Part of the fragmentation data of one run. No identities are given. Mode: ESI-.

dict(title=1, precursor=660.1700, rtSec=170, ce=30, productMz=np.array([438.4860, 518.1819, 548.1729, 548.1975, 564.1703, 578.1821, 578.2145, 590.1581, 592.1456, 592.1780, 622.1062, 622.1570, 624.1913, 658.4871, 658.5267, 660.1642]), RelativeIntensity=np.array([40, 32, 194, 11, 45, 11, 154, 81, 35, 46, 83, 12, 113, 12, 37, 999]))

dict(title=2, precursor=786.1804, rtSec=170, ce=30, productMz=np.array([517.3198, 637.1550, 674.1271, 674.1483, 750.2081, 750.2644, 750.2952, 786.1736]), RelativeIntensity=np.array([61, 81, 62, 180, 999, 29, 29, 30]))

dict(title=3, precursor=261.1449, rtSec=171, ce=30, productMz=np.array([138.0557, 139.0547, 144.8734, 239.9900, 240.2759, 240.9126, 241.1022, 241.7857, 242.8578]), RelativeIntensity=np.array([302, 531, 387, 199, 299, 999, 200, 100, 401]))

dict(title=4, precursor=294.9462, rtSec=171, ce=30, productMz=np.array([120.9822, 152.9344]), RelativeIntensity=np.array([63, 999]))

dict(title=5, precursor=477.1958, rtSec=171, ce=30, productMz=np.array([78.9628, 116.0752, 227.0654, 375.2260, 403.1563, 441.3010]), RelativeIntensity=np.array([54, 65, 152, 157, 41, 999]))

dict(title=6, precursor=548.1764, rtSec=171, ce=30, productMz=np.array([140.9787, 277.2143, 327.2352, 510.2133, 512.2039]), RelativeIntensity=np.array([437, 490, 399, 499, 999]))

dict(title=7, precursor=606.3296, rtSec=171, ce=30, productMz=np.array([301.2185, 329.2501, 331.2598, 409.9726, 510.2126, 520.3151, 520.3373, 554.3079, 556.3401]), RelativeIntensity=np.array([85, 118, 756, 33, 331, 37, 111, 153, 999]))

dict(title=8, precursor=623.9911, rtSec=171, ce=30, productMz=np.array([356.0101, 544.1279, 586.2191, 588.1556]), RelativeIntensity=np.array([623, 962, 999, 400]))

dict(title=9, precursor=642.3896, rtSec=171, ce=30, productMz=np.array([143.0693, 146.8699, 592.4008, 592.4302, 592.4601, 597.0597, 604.1235, 606.0853, 606.1084, 606.2910, 624.0822]), RelativeIntensity=np.array([76, 128, 999, 256, 154, 154, 52, 78, 363, 467, 210]))

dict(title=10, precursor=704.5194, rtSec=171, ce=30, productMz=np.array([394.6919, 525.4525, 630.3995]), RelativeIntensity=np.array([433, 999, 547]))

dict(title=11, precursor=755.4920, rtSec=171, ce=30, productMz=np.array([142.9777, 614.4592, 717.4644, 719.4852, 755.4976]), RelativeIntensity=np.array([31, 999, 197, 103, 88]))

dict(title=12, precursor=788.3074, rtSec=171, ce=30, productMz=np.array([130.8889, 144.8717, 594.1658, 639.1606, 675.1307, 676.1546, 738.3163, 738.5089, 750.1802, 750.2059, 750.2296, 752.2023, 752.2264]), RelativeIntensity=np.array([119, 83, 423, 263, 270, 992, 377, 94, 95, 760, 950, 761, 999]))

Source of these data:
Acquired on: ABI Sciex 6600 TripleTOF
Run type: pooled QC
Method: HILIC, negative mode
Sample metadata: sample source: holobiont; material: Holobiont; chromatography: HILIC; ACQUITY UPLC BEH Amide (100 x 2.1mm,1.7um)
Data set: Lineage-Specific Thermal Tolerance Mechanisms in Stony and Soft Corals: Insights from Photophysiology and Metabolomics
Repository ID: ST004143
